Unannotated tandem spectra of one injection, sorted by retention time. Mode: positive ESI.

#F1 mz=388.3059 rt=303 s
388.3035 100 | 256.2729 17 | 149.0285 17 | 135.1119 16 | 172.0830 14 | 161.0245 13 | 373.2334 11 | 345.1317 11 | 311.1877 10 | 160.9878 9 | 386.3048 8 | 97.0257 7 | 170.0729 7

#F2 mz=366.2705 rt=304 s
366.2744 100 | 110.0724 21 | 156.0780 13 | 349.2541 8 | 320.2609 6 | 348.2438 5 | 209.0748 5 | 364.2008 5 | 106.0467 5 | 230.1340 5 | 268.1526 5 | 321.0901 5 | 99.0809 4 | 95.0824 4

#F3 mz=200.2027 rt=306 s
189.0507 100 | 193.0419 66 | 181.1166 48

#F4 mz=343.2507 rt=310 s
240.2297 100 | 130.0530 91 | 197.1869 69 | 327.2217 67 | 183.1763 54 | 129.0642 45 | 341.2305 44 | 326.2356 43 | 297.2657 43 | 187.1294 37 | 307.2646 35 | 211.1341 33 | 133.1026 31 | 303.1669 31

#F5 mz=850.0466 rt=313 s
807.9987 100 | 850.0497 37 | 809.0048 16 | 437.1947 9 | 543.9687 7 | 675.9814 6 | 415.2083 5 | 563.9660 5 | 810.0170 4 | 438.1991 4 | 431.9438 3

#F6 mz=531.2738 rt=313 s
119.0855 100 | 133.0632 31 | 415.2163 20 | 244.1043 16 | 91.0506 15 | 129.0576 15 | 118.0919 14 | 397.1907 14 | 128.0779 13 | 266.1183 13 | 529.3368 13 | 311.1298 12 | 281.1334 12 | 448.1157 11

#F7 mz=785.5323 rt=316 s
268.2621 100 | 371.3236 62 | 372.3327 29 | 185.1324 11 | 88.0443 9 | 269.2622 8 | 241.0727 7 | 599.2838 7 | 598.0212 7 | 434.2624 6 | 707.3909 6 | 359.1267 6 | 574.3054 6 | 783.4820 6

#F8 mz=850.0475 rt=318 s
807.9979 100 | 850.0435 30 | 809.0024 18 | 543.9595 11 | 675.9697 11 | 299.9272 10 | 308.2546 6 | 810.0134 6 | 563.9701 5 | 227.9259 5 | 676.9858 4 | 451.9511 4 | 339.9413 4 | 320.9182 4

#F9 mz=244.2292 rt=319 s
227.2010 100 | 83.0836 78 | 111.1138 71 | 183.1738 66 | 179.1793 65 | 227.1660 53 | 196.1745 51

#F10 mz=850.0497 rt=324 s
808.0023 100 | 850.0513 33 | 809.0006 14 | 299.1637 10 | 675.9810 7 | 583.9761 7 | 563.9673 6 | 319.9338 4 | 451.9496 4 | 431.9580 4 | 227.9295 3 | 543.9703 3 | 236.9561 3

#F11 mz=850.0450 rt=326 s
807.9990 100 | 850.0527 29 | 809.0029 18 | 675.9838 11 | 563.9689 8 | 319.9319 5 | 320.9120 5 | 359.9496 4 | 583.9715 4 | 655.9691 3 | 431.9492 3 | 810.0081 3

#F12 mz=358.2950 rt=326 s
358.2912 100 | 352.1697 26 | 351.1449 23 | 111.1158 16 | 163.1023 15 | 130.0512 13 | 187.0276 13 | 195.1408 11 | 239.1568 11 | 277.2158 11 | 187.1087 10 | 281.1986 9 | 202.1540 9 | 193.1346 9

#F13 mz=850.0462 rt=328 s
807.9977 100 | 850.0455 37 | 675.9769 17 | 808.9991 16 | 563.9694 11 | 319.9333 6 | 676.9843 6 | 227.9254 5 | 583.9943 4 | 431.9452 4 | 299.9280 3 | 245.9286 3

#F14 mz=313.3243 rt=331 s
313.3209 100 | 268.2649 72 | 269.2659 36 | 227.0699 36 | 293.2117 23 | 149.0647 22 | 295.2243 17 | 177.1599 15 | 294.2761 15 | 200.0779 14 | 271.1543 12 | 261.2301 12 | 112.0828 11 | 277.2062 11

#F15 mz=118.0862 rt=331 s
118.0849 100 | 117.0540 22 | 117.0190 10 | 118.1154 5

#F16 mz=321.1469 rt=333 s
321.1463 100 | 133.0829 26 | 236.1262 15 | 274.1927 15 | 150.0617 15 | 118.0003 13 | 222.1170 11 | 175.1475 9 | 315.2018 9 | 319.1828 9 | 319.2306 6

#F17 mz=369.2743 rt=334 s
369.2798 100 | 147.0788 81 | 159.0759 50 | 268.2612 47 | 129.0643 40 | 367.2488 28 | 329.2046 24 | 115.0862 23 | 352.2506 20 | 247.1622 20 | 130.0508 20 | 353.2492 19 | 317.1276 18 | 349.2378 18

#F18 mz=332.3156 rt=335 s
332.3191 100 | 296.2980 19 | 253.2138 17 | 314.3024 12 | 254.2100 9 | 184.1269 8 | 106.0532 8 | 135.1156 8 | 149.0629 7 | 125.1304 7 | 263.2316 6 | 109.0642 6 | 171.1168 6 | 268.2671 5

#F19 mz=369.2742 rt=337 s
268.2617 100 | 353.3209 56 | 91.0505 54 | 289.1760 46 | 367.1652 44 | 327.2077 37 | 224.2173 33 | 251.1974 33 | 231.2150 32 | 345.2075 30 | 257.1833 27 | 367.1899 27 | 293.2050 24 | 224.1513 23

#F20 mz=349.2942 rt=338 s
349.2900 100 | 195.1203 70 | 311.2551 36 | 107.0679 34 | 291.2029 33 | 151.1003 32 | 123.1142 28 | 243.2286 28 | 253.2229 28 | 196.1231 26 | 89.0589 26 | 177.1125 22 | 183.1093 20 | 261.2410 19

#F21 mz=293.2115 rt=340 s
293.2143 100 | 95.0488 11 | 257.1931 9 | 275.2034 8 | 133.0919 8 | 151.1087 7 | 131.0830 6 | 177.1200 6 | 239.1384 6 | 177.0410 5 | 99.0832 5 | 192.1427 5 | 291.1886 5 | 223.1295 5

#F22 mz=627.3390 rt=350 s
547.3801 100 | 548.3846 18 | 549.3738 14 | 114.0950 14 | 338.1203 14 | 254.1364 13 | 255.2335 11 | 308.2265 11 | 212.1040 11 | 120.0807 10 | 237.2140 10 | 184.0742 8 | 437.2032 8 | 211.1393 8

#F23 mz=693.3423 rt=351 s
341.2636 100 | 342.2719 48 | 421.2293 47 | 422.2296 35 | 359.1818 26 | 613.4543 24 | 118.0943 20 | 199.2038 19 | 104.0694 18 | 195.1172 18 | 573.3895 18 | 95.0788 17 | 614.4460 16 | 217.1586 15

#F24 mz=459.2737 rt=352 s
319.2831 100 | 320.2883 14 | 151.0961 11 | 133.0859 7 | 363.3063 6 | 321.2900 4

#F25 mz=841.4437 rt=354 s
443.2043 100 | 341.2653 44 | 761.4790 36 | 444.2025 21 | 342.2670 11 | 762.4779 10 | 445.2028 6 | 763.4861 6 | 460.2898 4 | 423.2097 4 | 179.1078 4 | 421.2213 4 | 446.1992 3

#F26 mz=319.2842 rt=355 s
319.2797 100 | 151.0981 90 | 273.1880 53 | 89.0607 45 | 133.0878 34 | 274.1886 15 | 231.2269 14 | 85.1054 14 | 153.0944 13 | 217.1992 13 | 152.0996 12 | 275.2016 11 | 301.2051 10 | 134.0860 9

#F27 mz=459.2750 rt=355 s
363.3103 100 | 195.1230 22 | 380.3365 17 | 177.1120 12 | 364.3228 10 | 319.2842 8 | 370.1737 8 | 89.0588 8 | 259.1523 7 | 175.1484 6 | 215.1783 6 | 286.2248 5 | 331.1852 5 | 378.3037 4

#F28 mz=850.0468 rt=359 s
807.9955 100 | 850.0430 39 | 808.9990 11 | 675.9937 8 | 563.9667 6 | 810.0061 6 | 385.2922 5 | 299.9325 5 | 543.9619 4 | 451.9402 4 | 655.9749 4 | 386.3170 3 | 359.9420 3

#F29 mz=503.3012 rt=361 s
363.3109 100 | 407.3427 38 | 364.3109 22 | 424.3619 21 | 425.3707 21 | 195.1273 20 | 107.0673 10 | 501.3463 10 | 201.1619 10 | 239.1590 9 | 333.0638 9 | 273.1796 9 | 408.3364 9 | 381.2017 8

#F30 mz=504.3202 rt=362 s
424.3626 100 | 407.3324 66 | 363.3076 31 | 425.3714 22 | 364.3093 20 | 408.3351 18 | 177.1138 13 | 133.0866 12 | 151.0917 11 | 426.3685 11 | 89.0575 10 | 409.3440 8 | 223.0971 7 | 178.1171 6

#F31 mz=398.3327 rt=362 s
296.2929 100 | 398.3318 66 | 291.2662 14 | 132.0645 13 | 353.2393 11 | 175.1450 10 | 281.2412 10 | 111.0784 10 | 370.3401 9 | 279.1949 9 | 251.1965 9 | 259.0070 9 | 125.0585 8 | 219.9186 8

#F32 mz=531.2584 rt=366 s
531.2592 100 | 451.3643 43 | 452.3696 12 | 283.1743 8 | 177.1132 5 | 411.3113 4 | 257.2449 3 | 221.1433 3 | 453.3661 2 | 301.2785 2 | 134.9883 2 | 265.1712 2 | 285.1816 1 | 319.2195 1

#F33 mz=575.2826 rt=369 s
575.2850 100 | 495.3893 11 | 496.3947 5 | 455.3339 4 | 495.3273 2 | 177.1139 2 | 456.3392 2 | 319.2180 1 | 133.0864 1 | 327.1998 1 | 287.1446 1 | 301.2703 1 | 134.0910 1 | 257.2431 1

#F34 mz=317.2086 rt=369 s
317.2063 100 | 281.1496 26 | 149.0616 25 | 187.1107 24 | 206.0938 16 | 235.1974 16 | 258.0967 12 | 297.2036 12 | 253.2231 8 | 172.1765 6 | 244.2791 5

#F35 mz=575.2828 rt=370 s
575.2842 100 | 495.3898 27 | 496.3906 8 | 455.3338 5 | 177.1123 4 | 133.0846 3 | 495.3166 2 | 301.2797 2 | 327.1967 2 | 497.4051 2 | 407.3385 1 | 178.1124 1 | 411.3076 1 | 328.2130 1

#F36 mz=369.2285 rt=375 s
107.0692 100 | 289.2768 31 | 89.0631 14 | 324.3279 11 | 195.1422 11 | 347.1793 10 | 125.0782 10 | 131.0885 10 | 268.2515 9 | 187.0293 8 | 309.2406 8 | 320.2300 7 | 269.1853 7 | 367.3035 5

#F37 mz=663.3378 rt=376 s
663.3373 100 | 583.4362 30 | 311.2589 14 | 349.2318 12 | 133.0844 8 | 584.4563 7 | 365.1294 7 | 301.2849 7 | 89.0609 6 | 543.3713 6 | 220.1332 6 | 235.1576 5 | 451.3676 5 | 309.2024 5

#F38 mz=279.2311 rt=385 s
279.2285 100 | 261.2281 22 | 97.0665 22 | 149.0218 20 | 167.1014 19 | 125.1320 19 | 135.0818 18 | 219.2142 18 | 135.1196 17 | 263.2291 17 | 177.1718 17 | 191.1796 15 | 250.1664 14 | 204.0946 12

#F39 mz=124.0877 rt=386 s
124.0882 100 | 123.1158 33 | 123.0818 16 | 124.0376 13

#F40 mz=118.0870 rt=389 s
118.0871 100

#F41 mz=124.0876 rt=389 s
124.0854 100 | 123.0915 23 | 123.9633 8 | 124.1207 8 | 123.8996 5

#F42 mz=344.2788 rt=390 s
106.0518 100 | 344.2827 60 | 117.0537 20 | 324.3221 17 | 325.3349 15 | 295.3108 12 | 163.0763 11 | 297.3116 11 | 172.1285 10 | 267.2357 9 | 171.1225 8 | 240.2317 8 | 300.2816 8 | 325.2705 8

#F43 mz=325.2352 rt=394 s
325.2324 100 | 293.2083 20 | 323.2577 15 | 283.2598 12 | 191.1465 8 | 305.2498 7 | 287.2440 6 | 323.1527 6 | 307.2291 6 | 214.1822 6 | 279.2062 6 | 277.2187 5 | 177.1268 5 | 99.0741 5

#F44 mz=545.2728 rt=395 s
545.2774 100 | 465.3798 64 | 466.3830 15 | 151.1107 14 | 543.3319 12 | 484.3459 10 | 230.1214 8 | 137.0952 7 | 227.2418 7 | 303.1862 7 | 321.1818 7 | 99.1171 7 | 187.1468 7 | 193.0931 7

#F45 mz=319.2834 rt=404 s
151.0954 100 | 319.2804 90 | 133.0768 34 | 304.2102 26 | 299.1285 26 | 90.0633 25 | 152.1013 23 | 285.1391 23 | 107.0695 22 | 169.0842 19 | 89.0578 18 | 303.2091 16 | 299.2599 14

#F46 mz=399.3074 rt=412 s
399.3072 100 | 397.1993 22 | 107.0710 19 | 397.2854 10 | 109.0992 9 | 293.2140 8 | 143.0056 7 | 247.2416 7 | 89.0600 7 | 314.1554 7 | 296.2913 7 | 382.3154 7 | 173.1342 6 | 131.0871 6

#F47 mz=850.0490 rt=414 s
808.0056 100 | 850.0498 52 | 559.2924 25 | 809.0092 21 | 515.2660 17 | 675.9725 12 | 563.9732 9 | 543.9514 7 | 359.9475 6 | 583.9837 5 | 561.3074 5 | 431.9435 5 | 561.2824 5 | 693.9783 4

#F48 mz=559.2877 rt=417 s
559.2881 100 | 479.3949 25 | 480.3953 6 | 439.3343 5 | 283.1779 3 | 285.2755 3 | 329.3040 2 | 455.3305 2 | 133.0858 2 | 479.3369 1 | 177.1106 1 | 89.0606 1 | 197.2288 1 | 497.4067 1

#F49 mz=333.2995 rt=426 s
333.2951 100 | 151.0978 94 | 313.2717 77 | 89.0612 55 | 239.2334 48 | 152.1015 45 | 221.2198 40 | 331.2134 38 | 123.1245 37 | 133.0882 37 | 183.2117 31 | 314.3042 31 | 271.2677 27 | 97.0995 26

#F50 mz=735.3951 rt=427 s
735.3953 100 | 655.5046 7 | 615.4496 6 | 239.0989 3 | 339.2850 2 | 656.5228 2 | 340.2927 2 | 616.4540 2 | 733.4208 2 | 634.4581 2 | 265.1039 1 | 285.2875 1 | 617.4307 1 | 635.4590 1

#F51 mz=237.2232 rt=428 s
237.2226 100 | 219.2093 28 | 163.1533 10 | 123.1193 9 | 95.0894 8 | 111.0797 7 | 167.1760 4 | 178.1611 4 | 109.1029 4 | 123.0426 4 | 107.0863 3 | 135.1100 3

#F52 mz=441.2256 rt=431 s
441.2256 100 | 151.0969 16 | 361.3347 16 | 383.3165 7 | 362.3341 6 | 89.0645 4 | 85.0310 3 | 439.3201 3 | 141.1701 3 | 203.1804 3 | 179.1338 3 | 324.2868 3 | 279.2756 3 | 296.1719 3

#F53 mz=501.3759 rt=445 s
501.3703 100 | 499.3577 28 | 89.0625 12 | 255.2774 11 | 133.0885 10 | 422.3857 9 | 227.1236 9 | 335.3284 8 | 315.2570 8 | 337.2505 8 | 498.3784 7 | 251.0345 7 | 289.1679 6 | 175.0218 6

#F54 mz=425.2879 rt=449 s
425.2937 100 | 423.3060 26 | 101.0742 16 | 89.0601 12 | 133.0865 10 | 287.2419 9 | 309.1917 9 | 113.0960 9 | 263.2414 9 | 393.1887 9 | 154.1009 9 | 275.2002 8 | 408.4060 8 | 327.2334 7

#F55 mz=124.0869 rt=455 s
124.0878 100 | 105.9520 4

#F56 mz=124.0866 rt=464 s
124.0879 100 | 123.9661 10 | 123.0961 7 | 124.2308 4 | 124.1784 4

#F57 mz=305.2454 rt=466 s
305.2439 100 | 205.1865 4 | 175.1503 4 | 303.2277 3 | 97.8898 1

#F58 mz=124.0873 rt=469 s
124.0852 100 | 115.9653 4

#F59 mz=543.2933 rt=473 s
543.2947 100 | 541.3549 11 | 423.3516 8 | 463.3404 6 | 463.3633 6 | 179.1011 6 | 411.3626 5 | 527.4899 5 | 429.3791 5 | 540.4206 5 | 524.4805 5 | 111.1197 5 | 397.2280 5 | 485.4225 5

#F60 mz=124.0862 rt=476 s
124.0860 100 | 105.9560 6

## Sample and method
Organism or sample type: Homo sapiens
MS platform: maXis
Preparation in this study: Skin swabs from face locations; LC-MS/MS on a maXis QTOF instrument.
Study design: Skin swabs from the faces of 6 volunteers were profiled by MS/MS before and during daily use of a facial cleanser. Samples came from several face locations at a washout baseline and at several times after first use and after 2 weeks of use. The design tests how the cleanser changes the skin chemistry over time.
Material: facial skin swab
Treatment: Colgate facial cleanser
Time: day 14, 0 hours after use
Project: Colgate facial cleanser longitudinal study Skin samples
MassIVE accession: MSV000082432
